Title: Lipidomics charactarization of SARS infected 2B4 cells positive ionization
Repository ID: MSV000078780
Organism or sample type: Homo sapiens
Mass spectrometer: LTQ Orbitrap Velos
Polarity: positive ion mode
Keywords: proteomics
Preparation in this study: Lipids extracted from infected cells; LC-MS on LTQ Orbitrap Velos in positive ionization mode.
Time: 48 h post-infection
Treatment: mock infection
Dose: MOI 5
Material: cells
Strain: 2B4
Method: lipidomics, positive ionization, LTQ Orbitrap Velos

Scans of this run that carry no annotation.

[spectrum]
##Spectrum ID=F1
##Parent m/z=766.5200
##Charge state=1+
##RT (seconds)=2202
ProductMz             relative abundance
184.011               14.7
583.497               1.8
623.547               8.7
624.578               13.1
625.508               100.0
626.209               3.7
707.482               7.3

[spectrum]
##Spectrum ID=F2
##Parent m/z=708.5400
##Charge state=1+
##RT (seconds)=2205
ProductMz             relative abundance
184.038               100.0
185.016               31.5
186.030               13.8
350.228               5.8
359.248               2.0
651.454               1.1
652.474               10.1
690.583               2.0

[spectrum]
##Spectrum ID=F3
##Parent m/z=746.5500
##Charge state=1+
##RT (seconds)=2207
ProductMz             relative abundance
184.012               100.0
185.007               24.5
185.989               9.6
359.227               6.6
362.209               58.9
385.228               23.2
386.213               4.2
388.222               27.4
605.510               11.1
728.505               14.7

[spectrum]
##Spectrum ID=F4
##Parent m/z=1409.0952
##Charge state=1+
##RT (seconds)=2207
ProductMz             relative abundance
703.570               64.1
704.584               8.6
705.591               8.1
706.542               78.4
717.586               3.4
720.555               7.5
886.666               3.1
887.664               4.8
888.784               9.4
889.629               100.0

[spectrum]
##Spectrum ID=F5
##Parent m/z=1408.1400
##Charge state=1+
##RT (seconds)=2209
ProductMz             relative abundance
367.161               2.0
687.621               2.4
703.546               41.3
704.577               100.0
705.562               59.6
718.653               2.9
886.702               20.7
887.627               65.2
888.608               49.9
889.581               3.3

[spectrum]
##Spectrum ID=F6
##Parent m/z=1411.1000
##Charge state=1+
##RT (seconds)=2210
ProductMz             relative abundance
703.595               33.7
704.567               60.5
705.598               34.3
706.569               45.0
707.545               64.3
708.562               45.7
721.658               8.6
889.661               40.7
890.654               100.0
891.618               70.3

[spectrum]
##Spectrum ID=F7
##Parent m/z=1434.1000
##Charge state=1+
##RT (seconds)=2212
ProductMz             relative abundance
703.577               55.0
704.584               50.9
728.583               9.2
730.018               4.1
730.667               79.1
731.549               83.5
744.610               9.6
745.587               10.1
913.633               82.8
914.617               100.0

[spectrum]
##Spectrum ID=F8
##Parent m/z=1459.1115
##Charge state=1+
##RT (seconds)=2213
ProductMz             relative abundance
685.556               1.9
703.586               44.6
717.660               2.7
756.593               73.4
770.724               7.8
859.690               1.9
880.552               1.6
886.725               1.7
939.647               100.0
1400.076              2.1

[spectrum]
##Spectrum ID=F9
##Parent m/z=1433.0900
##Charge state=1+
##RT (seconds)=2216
ProductMz             relative abundance
685.589               2.1
703.559               62.4
726.474               2.3
727.626               2.3
728.652               2.3
729.587               4.3
730.564               74.8
744.616               9.4
886.762               1.6
913.634               100.0

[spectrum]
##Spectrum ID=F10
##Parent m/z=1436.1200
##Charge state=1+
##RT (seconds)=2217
ProductMz             relative abundance
703.590               49.1
704.589               57.9
706.569               38.3
730.549               40.6
732.560               71.8
733.561               64.9
746.530               11.2
747.621               6.3
915.593               79.6
916.621               100.0

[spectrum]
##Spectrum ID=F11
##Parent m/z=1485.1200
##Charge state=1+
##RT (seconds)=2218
ProductMz             relative abundance
703.663               53.4
704.646               6.8
780.632               4.4
781.646               13.6
782.559               94.7
796.600               10.6
963.562               4.4
964.622               13.2
965.640               100.0
966.545               3.1

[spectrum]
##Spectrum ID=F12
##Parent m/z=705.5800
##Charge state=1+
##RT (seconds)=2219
ProductMz             relative abundance
184.031               100.0
185.056               32.5
186.014               13.4
687.603               18.5
